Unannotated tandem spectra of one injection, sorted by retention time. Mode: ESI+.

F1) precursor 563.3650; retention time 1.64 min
182.1211 (100), 119.0921 (88), 223.1564 (82), 145.1052 (74), 131.0874 (71), 136.1167 (55), 181.1060 (53), 164.1126 (53), 143.0893 (49), 186.0969 (46), 209.1402 (45), 252.1566 (44), 162.0994 (44), 94.0675 (43), 193.1076 (40), 183.1235 (40), 195.1243 (39), 122.0659 (39), 117.0722 (38), 208.1355 (38), 160.0790 (38), 171.1231 (37)

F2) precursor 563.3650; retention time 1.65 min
182.1240 (100), 143.0922 (89), 174.0983 (81), 251.1498 (81), 186.1003 (78), 119.0909 (62), 223.1537 (60), 214.1319 (53), 122.0659 (49), 188.1138 (49), 159.1185 (49), 136.1154 (48), 162.0967 (48), 169.1107 (48), 432.2712 (46), 145.1051 (42), 171.1258 (41), 210.1077 (40), 164.1146 (38), 209.1312 (38), 195.1240 (36), 200.1159 (36)

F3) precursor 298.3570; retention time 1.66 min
298.3570 (100), 158.1968 (45), 186.2291 (44), 187.2325 (8), 159.1991 (6), 105.0765 (6), 184.2137 (4), 156.1852 (4), 193.0815 (4), 141.0746 (4), 79.0612 (3), 137.0685 (3), 135.1017 (3), 131.0904 (3), 128.0684 (3), 71.0905 (3), 186.1041 (2), 171.1016 (2), 177.1394 (2), 91.0595 (2), 143.0906 (2), 180.0736 (2)

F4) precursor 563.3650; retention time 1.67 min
182.1237 (100), 169.1039 (47), 157.1053 (46), 251.1542 (46), 223.1569 (43), 131.0904 (43), 105.0745 (41), 160.0815 (40), 122.0633 (37), 91.0585 (36), 287.1667 (35), 143.0904 (34), 195.1223 (34), 198.0985 (33), 155.0907 (32), 161.0864 (32), 119.0907 (32), 145.1042 (29), 197.1388 (28), 209.1394 (27), 164.1116 (26), 142.0862 (26)

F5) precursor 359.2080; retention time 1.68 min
211.1520 (100), 359.2074 (93), 97.0806 (65), 103.0586 (49), 245.1367 (25), 107.0537 (20), 109.0802 (15), 79.0583 (15), 131.0543 (10), 212.1547 (9), 153.0713 (9), 77.0439 (7), 110.0876 (6), 165.1432 (6), 199.1308 (5), 98.0809 (5), 95.0635 (5), 313.2027 (4), 104.0628 (4), 246.1388 (4), 105.0737 (4), 194.0766 (4)

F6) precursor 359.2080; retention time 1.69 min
211.1510 (100), 359.2065 (93), 245.1359 (30), 212.1534 (9), 153.0718 (9), 103.0595 (6), 109.0801 (5), 165.1451 (5), 199.1298 (4), 246.1419 (4), 313.1998 (4), 131.0549 (4), 123.0955 (3), 194.0738 (2), 167.0883 (2), 154.0767 (2)

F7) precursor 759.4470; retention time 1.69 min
185.1356 (100), 140.1120 (48), 136.0808 (36), 226.1265 (19), 70.0700 (16), 115.0915 (13), 186.1376 (10), 84.0487 (9), 296.1722 (8), 102.0601 (7), 534.4047 (7), 167.1253 (6), 86.0992 (6), 91.0596 (5), 198.1347 (5), 168.1070 (5), 715.4907 (5), 141.1120 (5), 214.1133 (4), 249.1683 (4), 233.1351 (4), 344.1757 (4)

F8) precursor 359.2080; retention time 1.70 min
211.1518 (100), 359.2077 (88), 97.0805 (64), 103.0591 (51), 245.1370 (24), 107.0540 (16), 109.0802 (14), 153.0711 (10), 212.1532 (9), 79.0587 (9), 131.0542 (7), 77.0431 (6), 95.0648 (5), 165.1450 (5), 110.0884 (4), 313.1997 (4), 98.0832 (4), 123.0965 (4), 104.0626 (4), 246.1436 (3), 199.1297 (3), 105.0747 (3)

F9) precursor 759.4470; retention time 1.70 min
185.1346 (100), 140.1127 (51), 136.0813 (48), 115.0918 (22), 70.0687 (18), 226.1257 (16), 186.1392 (10), 534.4029 (9), 86.1010 (9), 84.0500 (8), 102.0602 (8), 167.1233 (7), 169.1056 (6), 247.1151 (6), 182.1259 (6), 139.1294 (5), 141.1126 (5), 145.1082 (5), 214.1160 (5), 91.0597 (5), 137.0844 (5), 296.1730 (5)

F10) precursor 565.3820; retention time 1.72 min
182.1241 (100), 105.0755 (64), 145.1022 (57), 157.1076 (54), 223.1554 (51), 70.0692 (47), 119.0896 (46), 143.0908 (45), 164.1112 (44), 117.0752 (43), 81.0781 (42), 174.0929 (40), 211.1542 (38), 155.0911 (35), 252.1499 (35), 286.1531 (34), 211.1070 (34), 171.1203 (32), 184.1335 (31), 197.1408 (31), 210.1042 (31), 181.1091 (31)

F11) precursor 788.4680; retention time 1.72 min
185.1353 (100), 140.1111 (60), 115.0916 (35), 226.1263 (30), 136.0818 (27), 70.0692 (21), 247.1166 (16), 102.0599 (14), 296.1749 (13), 186.1372 (12), 84.0484 (11), 198.1328 (10), 564.4149 (10), 199.1495 (9), 86.1029 (8), 227.1332 (6), 621.3250 (5), 274.1272 (5), 226.0776 (4), 129.0678 (4), 546.3998 (4), 137.0823 (4)

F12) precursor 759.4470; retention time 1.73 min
185.1342 (100), 140.1131 (70), 182.1205 (34), 136.0837 (25), 70.0695 (23), 226.1299 (21), 186.1371 (17), 115.0926 (16), 133.1011 (15), 167.1252 (15), 197.1290 (14), 181.1014 (12), 620.3265 (12), 164.1117 (12), 147.0834 (10), 141.1164 (10), 198.1348 (10), 215.1499 (10), 221.1496 (9), 91.0602 (9), 180.1024 (9), 209.1396 (9)

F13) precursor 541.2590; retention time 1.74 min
423.2273 (100), 424.2299 (15), 379.2037 (14), 257.0891 (13), 405.2197 (11), 229.0932 (7), 273.1205 (6), 91.0602 (4), 425.2289 (4), 117.0761 (4), 380.2014 (4), 141.0212 (3), 129.0686 (3), 131.0892 (2), 119.0559 (2), 143.0908 (2)

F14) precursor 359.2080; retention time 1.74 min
211.1521 (100), 359.2071 (87), 97.0805 (67), 103.0586 (52), 245.1386 (21), 107.0542 (16), 109.0812 (13), 212.1541 (9), 153.0718 (8), 131.0561 (7), 79.0584 (7), 77.0433 (6), 104.0616 (5), 165.1449 (5), 110.0906 (4), 199.1314 (4), 123.0972 (4), 246.1407 (4), 105.0729 (3), 313.2020 (3), 91.0591 (3), 125.0752 (3)

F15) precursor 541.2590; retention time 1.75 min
423.2271 (100), 424.2281 (23), 257.0853 (14), 379.2010 (13), 229.0927 (11), 405.2158 (10), 259.1018 (3), 258.0923 (3), 119.0528 (3), 380.2027 (2), 145.1056 (2), 105.0750 (2)

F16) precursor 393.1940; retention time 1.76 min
245.1372 (100), 393.1926 (66), 103.0588 (63), 97.0807 (40), 107.0537 (16), 131.0540 (13), 246.1400 (12), 153.0715 (11), 79.0584 (10), 109.0801 (10), 199.1301 (7), 110.0891 (5), 77.0432 (4), 95.0642 (4), 302.1352 (3), 104.0634 (3), 154.0773 (3), 105.0746 (3), 147.0500 (3), 91.0580 (3), 155.0902 (3), 148.0585 (2)

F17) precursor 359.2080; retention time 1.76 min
211.1521 (100), 359.2083 (90), 97.0802 (66), 103.0589 (56), 109.0810 (18), 245.1365 (17), 107.0530 (15), 212.1579 (13), 79.0577 (10), 153.0704 (10), 131.0552 (8), 165.1437 (6), 110.0884 (5), 98.0820 (5), 77.0420 (5), 199.1330 (4), 95.0654 (3), 154.0795 (3), 212.0826 (3), 125.0733 (3), 197.1174 (3), 123.0930 (3)

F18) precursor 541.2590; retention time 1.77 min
423.2280 (100), 424.2302 (26), 379.2009 (15), 257.0864 (12), 405.2174 (11), 229.0933 (9), 91.0584 (4), 425.2357 (4), 380.1957 (3), 117.0748 (3), 273.1209 (3), 406.2191 (2), 258.0894 (2), 141.0204 (2), 93.0741 (2)

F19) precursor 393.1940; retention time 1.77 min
245.1371 (100), 393.1936 (78), 103.0589 (74), 97.0800 (43), 107.0535 (22), 131.0540 (15), 246.1398 (13), 79.0583 (12), 109.0812 (11), 153.0735 (10), 110.0882 (8), 77.0431 (7), 199.1327 (7), 104.0618 (5), 105.0751 (5), 302.1368 (5), 95.0655 (4), 125.0724 (4), 147.0501 (3), 98.0831 (3), 155.0900 (3), 154.0797 (3)

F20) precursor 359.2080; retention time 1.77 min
359.2087 (100), 211.1517 (77), 103.0588 (53), 97.0807 (50), 245.1376 (17), 107.0525 (14), 109.0805 (14), 153.0725 (10), 212.1568 (10), 110.0875 (8), 199.1292 (7), 79.0590 (7), 77.0434 (6), 131.0534 (6), 123.0948 (6), 104.0541 (5), 91.0581 (4), 165.1458 (4), 197.1063 (4), 167.0865 (3), 154.0792 (3), 313.2017 (3)

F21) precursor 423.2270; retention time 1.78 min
91.0578 (100), 120.0847 (75), 105.0728 (66), 93.0734 (63), 95.0909 (53), 183.1248 (47), 257.0813 (43), 125.9999 (36), 223.1573 (35), 81.0743 (34), 141.0813 (34), 129.0721 (33), 146.0307 (33), 184.1303 (30), 193.1062 (29), 165.0767 (28), 181.1038 (26), 86.1020 (25), 307.0810 (25), 154.0790 (24), 330.8225 (24), 119.0911 (24)

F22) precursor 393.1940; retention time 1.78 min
245.1371 (100), 393.1925 (66), 103.0588 (63), 97.0802 (43), 107.0547 (18), 246.1383 (12), 131.0536 (12), 79.0579 (12), 153.0715 (11), 109.0797 (9), 199.1277 (8), 77.0429 (7), 104.0630 (5), 110.0887 (5), 95.0642 (4), 302.1368 (4), 105.0758 (4), 91.0574 (3), 121.0709 (3), 154.0808 (3), 125.0790 (3), 258.1452 (3)

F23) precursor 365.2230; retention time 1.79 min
91.0587 (100), 129.0751 (79), 105.0747 (63), 128.0667 (61), 117.0743 (54), 141.0760 (54), 167.0912 (50), 165.0758 (47), 143.0915 (47), 115.0594 (46), 131.0898 (45), 179.0909 (42), 155.0905 (38), 79.0594 (28), 153.0754 (28), 181.1073 (28), 193.1067 (28), 166.0831 (26), 142.0816 (26), 169.1072 (26), 154.0821 (24), 157.1084 (22)

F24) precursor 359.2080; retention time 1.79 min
359.2084 (100), 211.1517 (97), 103.0592 (68), 97.0811 (52), 245.1372 (30), 107.0545 (21), 109.0808 (18), 131.0547 (14), 110.0892 (13), 79.0562 (10), 153.0739 (8), 77.0406 (7), 104.0623 (7), 246.1383 (6), 212.1600 (6), 91.0596 (6), 95.0631 (6), 121.0733 (5), 145.1044 (4), 165.1443 (4), 313.2057 (4), 105.0743 (4)

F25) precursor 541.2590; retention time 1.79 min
423.2275 (100), 424.2312 (28), 379.1992 (14), 257.0872 (13), 405.2167 (8), 229.0932 (8), 425.2409 (7), 407.2327 (4), 273.1166 (3), 105.0725 (3), 380.2016 (3), 141.0211 (2), 91.0591 (2), 119.0524 (2), 117.0760 (2)

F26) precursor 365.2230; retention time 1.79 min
91.0588 (100), 129.0743 (71), 105.0747 (58), 128.0666 (54), 131.0905 (48), 155.0909 (46), 167.0914 (45), 165.0777 (42), 117.0738 (41), 141.0753 (37), 143.0904 (36), 115.0586 (35), 79.0572 (34), 93.0747 (28), 181.1068 (27), 142.0822 (27), 166.0849 (25), 145.1067 (25), 153.0760 (24), 169.1080 (24), 178.0838 (23), 77.0429 (22)

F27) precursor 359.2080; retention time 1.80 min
359.2080 (100), 211.1519 (96), 97.0802 (63), 103.0582 (38), 245.1361 (29), 107.0530 (22), 109.0799 (21), 212.1536 (15), 153.0735 (14), 79.0583 (12), 77.0429 (8), 131.0549 (6), 246.1417 (6), 165.1470 (6), 105.0748 (6), 91.0594 (5), 110.0808 (5), 313.1973 (4), 93.0718 (4), 145.0998 (4), 95.0619 (4), 147.0647 (3)

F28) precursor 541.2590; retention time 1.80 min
423.2272 (100), 424.2287 (22), 425.2457 (19), 379.1964 (13), 229.0909 (10), 257.0858 (8), 405.2158 (7), 105.0774 (6), 91.0591 (5), 128.0652 (5), 407.2312 (5), 406.2217 (4), 524.2663 (3), 119.0895 (3), 183.1216 (3), 217.1243 (3), 426.2393 (3), 117.0736 (2), 153.0721 (2), 93.0739 (2), 145.0730 (2), 115.0597 (2)

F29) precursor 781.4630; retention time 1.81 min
185.1356 (100), 140.1126 (47), 136.0808 (38), 115.0912 (19), 226.1276 (16), 70.0689 (14), 102.0597 (8), 141.1140 (7), 186.1372 (7), 86.1006 (7), 84.0489 (7), 198.1299 (6), 578.4317 (6), 296.1681 (6), 247.1211 (5), 119.0545 (5), 91.0561 (4), 249.1669 (4), 579.4394 (4), 233.1371 (4), 561.4240 (3), 759.4990 (3)

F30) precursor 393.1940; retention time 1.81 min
245.1378 (100), 103.0587 (67), 393.1925 (53), 97.0804 (37), 107.0537 (24), 79.0589 (13), 109.0819 (12), 77.0435 (10), 153.0734 (10), 246.1420 (10), 131.0552 (10), 110.0875 (9), 91.0578 (7), 199.1301 (7), 104.0609 (6), 147.0511 (6), 154.0799 (5), 95.0626 (4), 105.0736 (4), 125.0730 (3), 302.1349 (3), 155.0856 (3)

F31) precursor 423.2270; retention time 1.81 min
120.0857 (100), 220.0959 (100), 131.0522 (85), 79.0633 (81), 130.0743 (76), 166.0548 (73), 174.1026 (65), 423.2327 (60), 105.0717 (59), 95.0913 (52), 117.0746 (51), 220.1293 (44), 148.1174 (41), 329.1913 (39), 237.0272 (39), 193.0043 (38), 179.0363 (37), 271.0980 (37), 305.0979 (37), 119.0950 (36), 91.0585 (35), 170.1089 (35)

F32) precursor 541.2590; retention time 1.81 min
423.2272 (100), 425.2420 (42), 424.2286 (24), 257.0863 (17), 379.1995 (14), 426.2523 (13), 229.0920 (12), 407.2290 (10), 117.0732 (9), 79.0565 (9), 405.2237 (8), 143.0899 (6), 91.0592 (6), 93.0767 (5), 148.0780 (5), 119.0920 (5), 230.0957 (4), 67.0535 (4), 259.0980 (4), 408.2307 (4), 145.1121 (4), 131.0929 (4)

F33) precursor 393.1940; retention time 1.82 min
245.1373 (100), 103.0585 (58), 393.1932 (46), 97.0802 (40), 107.0527 (20), 79.0585 (12), 109.0801 (12), 246.1383 (11), 131.0553 (10), 153.0744 (8), 199.1296 (8), 91.0581 (8), 77.0430 (7), 105.0748 (7), 104.0637 (7), 110.0894 (5), 147.0496 (4), 117.0752 (4), 167.0875 (4), 244.1232 (3), 95.0674 (3), 302.1413 (3)

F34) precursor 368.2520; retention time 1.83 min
91.0581 (100), 129.0747 (62), 155.0900 (49), 105.0758 (46), 131.0908 (46), 167.0935 (45), 141.0741 (45), 143.0892 (44), 142.0820 (39), 93.0736 (34), 165.0762 (33), 117.0761 (33), 153.0754 (33), 154.0822 (32), 136.1133 (31), 79.0585 (30), 86.0993 (30), 166.0798 (29), 291.8443 (28), 106.0812 (26), 119.0901 (26), 157.1052 (26)

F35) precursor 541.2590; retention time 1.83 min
423.2275 (100), 424.2320 (36), 425.2445 (30), 379.2022 (23), 105.0757 (12), 426.2301 (10), 129.0731 (10), 117.0736 (10), 257.0923 (8), 93.0748 (8), 229.0945 (8), 134.1022 (6), 198.2271 (6), 405.2214 (5), 407.2412 (5), 262.1174 (5), 171.0930 (5), 258.0932 (5), 173.1343 (5), 119.0885 (5), 161.1038 (5), 284.1451 (4)

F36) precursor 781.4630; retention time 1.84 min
185.1360 (100), 140.1118 (51), 136.0811 (44), 226.1266 (25), 115.0909 (21), 70.0696 (20), 199.1501 (14), 86.1007 (14), 186.1359 (13), 296.1726 (13), 578.4335 (9), 84.0494 (9), 91.0594 (8), 247.1198 (7), 198.1319 (7), 119.0551 (7), 153.1082 (7), 249.1719 (6), 202.0893 (6), 344.1660 (5), 141.1134 (4), 227.1317 (4)

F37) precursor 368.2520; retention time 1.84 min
91.0584 (100), 141.0756 (62), 155.0904 (59), 129.0743 (54), 93.0748 (52), 167.0909 (51), 153.0755 (45), 105.0733 (44), 128.0659 (42), 117.0764 (36), 107.0870 (35), 145.1075 (34), 181.1033 (32), 309.8466 (30), 119.0896 (30), 142.0800 (29), 131.0907 (29), 143.0903 (26), 165.0708 (25), 115.0579 (24), 142.0572 (24), 182.1224 (24)

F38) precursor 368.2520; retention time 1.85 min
91.0580 (100), 129.0730 (64), 155.0913 (40), 105.0745 (38), 128.0655 (37), 165.0750 (34), 117.0738 (31), 143.0925 (30), 169.1102 (30), 167.0922 (30), 131.0919 (28), 142.0540 (26), 181.1086 (25), 115.0589 (24), 141.0770 (23), 153.0748 (20), 154.0821 (20), 157.1095 (19), 81.0740 (18), 116.0631 (18), 95.0900 (18), 178.0855 (16)

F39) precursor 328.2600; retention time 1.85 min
74.0643 (100), 102.0590 (93), 120.0700 (77), 209.8814 (39), 93.0747 (18), 84.0479 (17), 95.0906 (16), 227.8919 (13), 81.0745 (11), 106.0539 (10), 79.0583 (10), 109.1066 (10), 67.0577 (10), 121.1044 (9), 107.0896 (9), 135.1214 (9), 91.0587 (8), 210.8801 (8), 83.0895 (7), 77.0435 (6), 121.0732 (5), 211.8783 (5)

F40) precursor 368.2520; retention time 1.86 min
91.0590 (100), 129.0742 (58), 105.0741 (41), 131.0904 (40), 155.0925 (38), 141.0753 (38), 167.0929 (37), 128.0655 (37), 169.1051 (33), 143.0870 (31), 142.0524 (31), 117.0759 (30), 168.0998 (22), 154.0818 (20), 93.0752 (19), 179.0892 (19), 103.0588 (18), 107.0904 (18), 153.0734 (16), 289.8491 (16), 115.0622 (16), 148.0903 (15)

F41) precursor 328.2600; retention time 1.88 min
74.0644 (100), 102.0594 (82), 120.0705 (67), 209.8810 (40), 227.8918 (22), 93.0740 (21), 95.0908 (14), 84.0493 (13), 79.0577 (13), 109.1069 (13), 81.0736 (13), 121.1065 (12), 91.0591 (9), 77.0423 (8), 67.0572 (8), 69.0719 (7), 107.0895 (7), 135.1194 (5), 75.0679 (5), 210.8828 (4), 83.0904 (4), 56.0533 (4)

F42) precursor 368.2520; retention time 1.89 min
91.0579 (100), 129.0738 (68), 105.0744 (54), 131.0902 (53), 155.0865 (52), 128.0672 (47), 143.0899 (36), 117.0767 (33), 157.1064 (32), 142.0764 (30), 153.0750 (28), 93.0754 (28), 154.0838 (27), 119.0881 (26), 95.0892 (26), 142.0525 (25), 141.0744 (25), 291.8397 (24), 167.0923 (22), 78.0420 (21), 183.1244 (21), 103.0588 (20)

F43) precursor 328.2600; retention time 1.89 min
102.0597 (100), 74.0645 (92), 120.0705 (64), 209.8806 (50), 227.8927 (30), 81.0749 (21), 95.0895 (18), 84.0495 (16), 121.1054 (12), 93.0743 (11), 79.0593 (10), 77.0421 (10), 210.8829 (8), 69.0725 (8), 56.0522 (8), 91.0560 (7), 228.8910 (7), 109.1060 (7), 67.0578 (6), 107.0887 (6), 103.0599 (6), 83.0903 (5)

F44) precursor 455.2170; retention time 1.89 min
105.0751 (100), 455.2201 (80), 120.0704 (40), 133.0711 (38), 193.0430 (34), 91.0597 (29), 254.1992 (21), 320.2747 (21), 339.1491 (21), 221.1408 (20), 181.0462 (17), 117.0771 (17), 145.0725 (17), 164.1121 (17), 173.1013 (17), 115.0561 (16), 161.0925 (16), 113.1201 (16), 212.0533 (15), 195.0433 (15), 213.1572 (14), 161.1395 (14)

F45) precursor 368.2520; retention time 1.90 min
91.0587 (100), 143.0920 (79), 167.0896 (68), 105.0758 (68), 117.0748 (60), 289.8570 (57), 129.0733 (55), 119.0864 (49), 154.0819 (45), 131.0892 (43), 165.0748 (41), 155.0902 (38), 79.0574 (36), 141.0752 (35), 181.1050 (35), 166.0813 (32), 128.0667 (30), 142.0811 (29), 179.0934 (29), 93.0758 (28), 195.1190 (26), 153.0724 (26)

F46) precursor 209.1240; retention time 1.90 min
107.0530 (100), 135.0855 (16), 77.0421 (15), 95.0524 (13), 115.0590 (11), 108.0565 (9), 91.0566 (5), 117.0634 (4), 109.0544 (4), 165.0733 (4), 120.9581 (3), 79.0590 (3), 154.0691 (3), 96.0850 (3), 143.0684 (3), 181.0914 (2), 136.0985 (2), 120.0657 (2), 153.0752 (2), 181.1167 (2), 166.0836 (2)

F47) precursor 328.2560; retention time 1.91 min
209.8812 (100), 102.0594 (89), 74.0641 (88), 120.0707 (65), 227.8904 (62), 81.0762 (24), 84.0470 (22), 91.0591 (22), 79.0587 (20), 93.0744 (17), 95.0902 (15), 106.0546 (14), 211.8807 (13), 56.0528 (12), 107.0908 (11), 67.0583 (10), 77.0435 (9), 210.8842 (8), 109.1068 (6), 105.0735 (6), 218.9235 (6), 245.9046 (6)

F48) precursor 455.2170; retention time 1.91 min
133.0685 (100), 105.0738 (82), 455.2202 (79), 135.0869 (44), 103.0607 (37), 79.0562 (25), 193.0335 (24), 178.0852 (23), 173.1046 (23), 211.0487 (22), 182.0354 (21), 77.0426 (17), 169.1074 (17), 115.0599 (15), 309.1076 (14), 107.0523 (14), 116.0762 (14), 175.0268 (13), 171.1239 (12), 217.0896 (12), 119.0484 (12), 175.1080 (12)

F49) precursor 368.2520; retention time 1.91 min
91.0582 (100), 129.0724 (67), 119.0869 (64), 105.0741 (59), 131.0894 (54), 165.0723 (44), 291.8441 (43), 183.1233 (41), 141.0754 (40), 117.0750 (35), 142.0541 (33), 115.0593 (33), 155.0922 (30), 207.1161 (30), 143.0897 (28), 154.0829 (28), 195.1228 (27), 71.0532 (26), 95.0873 (26), 128.0647 (25), 166.0853 (25), 93.0746 (24)

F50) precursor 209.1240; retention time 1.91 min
107.0543 (100), 77.0420 (13), 135.0879 (10), 165.0741 (8), 115.0586 (8), 95.0512 (8), 108.0579 (7), 91.0605 (6), 143.0639 (5), 94.0695 (5), 116.0617 (4), 127.0559 (4), 178.0857 (3), 167.0884 (3), 168.0763 (3), 80.0542 (3), 179.0912 (3), 108.0877 (2), 79.0575 (2), 142.0687 (2)

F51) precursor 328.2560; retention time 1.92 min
74.0644 (100), 209.8803 (89), 102.0591 (72), 120.0711 (56), 227.8946 (39), 93.0741 (25), 95.0903 (22), 84.0472 (21), 91.0594 (19), 210.8791 (17), 81.0741 (17), 229.8815 (16), 109.1061 (16), 79.0584 (11), 107.0894 (11), 135.1223 (9), 245.9014 (9), 121.1051 (8), 105.0752 (8), 106.0557 (8), 210.8942 (8), 77.0425 (8)

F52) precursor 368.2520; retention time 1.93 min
91.0580 (100), 142.0544 (60), 93.0761 (51), 105.0743 (46), 145.1064 (39), 117.0777 (30), 141.0776 (30), 169.1061 (28), 179.0909 (28), 119.0930 (26), 153.0780 (26), 133.1086 (26), 128.0703 (26), 129.0688 (25), 181.1060 (23), 131.0916 (22), 160.0817 (22), 143.0945 (21), 166.0819 (21), 86.1014 (20), 124.0448 (20), 79.0594 (20)

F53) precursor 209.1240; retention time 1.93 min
107.0536 (100), 166.1262 (25), 122.1000 (24), 135.0857 (23), 94.0698 (21), 108.0853 (21), 123.1101 (14), 96.0851 (13), 77.0411 (13), 79.0587 (12), 115.0576 (9), 91.0605 (8), 95.0540 (8), 108.0588 (7), 80.0518 (7), 95.0776 (7), 148.1156 (4), 140.0541 (4), 118.0693 (4), 124.1159 (4), 167.1293 (4), 109.0858 (4)

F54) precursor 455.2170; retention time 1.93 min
105.0748 (100), 133.0687 (93), 455.2172 (65), 103.0602 (20), 332.2687 (15), 183.0165 (14), 186.0144 (13), 94.0690 (12), 93.0737 (12), 333.2939 (12), 95.0916 (11), 155.0937 (11), 436.1267 (11), 107.0509 (10), 320.2610 (10), 142.0512 (10), 397.0786 (10), 166.1613 (9), 225.0317 (9), 116.0749 (9), 129.0824 (9), 173.1219 (9)

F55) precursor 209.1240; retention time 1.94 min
108.0849 (100), 107.0537 (90), 166.1286 (88), 94.0685 (77), 122.1010 (72), 96.0853 (68), 123.1074 (52), 95.0761 (49), 124.1170 (38), 80.0538 (31), 93.0615 (16), 95.0527 (15), 79.0579 (14), 77.0424 (14), 107.0904 (12), 135.0878 (12), 148.1152 (12), 167.1329 (12), 132.0878 (11), 81.0630 (11), 109.0916 (10), 97.0893 (10)

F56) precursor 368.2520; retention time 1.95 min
91.0574 (100), 155.0934 (33), 169.1105 (30), 105.0756 (25), 129.0747 (25), 141.0732 (24), 167.0938 (24), 117.0730 (24), 131.0880 (23), 95.0911 (22), 119.0871 (19), 115.0575 (19), 133.1104 (18), 128.0670 (18), 157.1020 (16), 142.0801 (15), 103.0609 (15), 81.0737 (14), 93.0750 (14), 119.0520 (14), 154.0819 (13), 143.0889 (12)

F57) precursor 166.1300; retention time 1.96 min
94.0698 (100), 108.0856 (78), 122.1009 (39), 80.0543 (26), 96.0849 (19), 93.0610 (18), 95.0762 (17), 123.1078 (14), 81.0610 (13), 79.0596 (11), 109.0880 (8), 115.0616 (7), 92.0551 (5), 164.0710 (4), 132.0845 (4), 153.0732 (4), 139.0591 (4), 152.0696 (4), 107.0786 (4), 106.0662 (4), 91.0599 (3), 140.0562 (3)

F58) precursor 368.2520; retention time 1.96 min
105.0747 (100), 91.0580 (93), 129.0756 (78), 79.0584 (68), 115.0613 (66), 167.0903 (64), 131.0900 (64), 117.0766 (55), 155.0931 (55), 128.0674 (50), 145.1040 (46), 153.0740 (43), 169.1048 (43), 77.0429 (38), 107.0898 (38), 182.1137 (35), 144.0963 (35), 165.0710 (34), 141.0752 (34), 143.0940 (33), 170.1112 (31), 181.1059 (30)

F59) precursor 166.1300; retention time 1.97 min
94.0697 (100), 108.0849 (73), 122.1012 (46), 80.0532 (40), 93.0622 (28), 96.0858 (19), 95.0751 (18), 79.0571 (18), 77.0429 (15), 81.0604 (11), 107.0782 (10), 164.0689 (9), 123.1065 (8), 92.0537 (6), 91.0586 (6), 153.0772 (6), 115.0609 (5), 152.0701 (5), 78.0371 (4), 106.0704 (4), 109.0886 (4), 128.0651 (3)

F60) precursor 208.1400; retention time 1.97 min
108.0853 (100), 94.0697 (100), 122.1012 (87), 166.1294 (72), 96.0850 (66), 95.0770 (53), 123.1091 (53), 124.1162 (32), 80.0540 (21), 148.1175 (16), 81.0613 (11), 93.0613 (11), 109.0904 (10), 167.1323 (8), 79.0580 (7), 97.0872 (6), 107.0900 (5), 133.0954 (5), 91.0607 (5), 131.0873 (5), 132.0863 (4), 77.0428 (4)

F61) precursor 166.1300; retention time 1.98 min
94.0691 (100), 108.0853 (81), 122.1019 (31), 93.0614 (24), 80.0536 (24), 95.0748 (21), 123.1066 (15), 96.0853 (12), 77.0430 (10), 79.0561 (10), 109.0881 (9), 81.0605 (8), 132.0856 (6), 139.0600 (6), 107.0770 (5), 92.0520 (5), 127.0600 (4), 164.0656 (4), 115.0617 (4), 124.1188 (3), 128.0638 (3), 106.0694 (3)

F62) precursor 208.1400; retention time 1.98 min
94.0693 (100), 108.0855 (99), 166.1295 (93), 122.1016 (86), 96.0852 (61), 123.1086 (53), 95.0766 (48), 124.1165 (28), 80.0538 (18), 148.1180 (18), 81.0618 (12), 109.0904 (11), 79.0585 (10), 93.0618 (9), 133.0924 (8), 167.1319 (7), 107.0891 (6), 91.0574 (6), 131.0889 (5), 132.0869 (4), 97.0875 (4), 120.0890 (4)

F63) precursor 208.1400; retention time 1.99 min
94.0695 (100), 108.0853 (88), 122.1011 (70), 166.1290 (60), 96.0850 (55), 95.0768 (48), 123.1089 (46), 124.1165 (26), 80.0534 (15), 148.1176 (14), 81.0604 (11), 93.0614 (10), 109.0896 (10), 133.0935 (7), 167.1313 (7), 79.0586 (7), 132.0870 (6), 106.0713 (5), 121.0943 (5), 77.0414 (4), 97.0914 (4), 107.0736 (3)
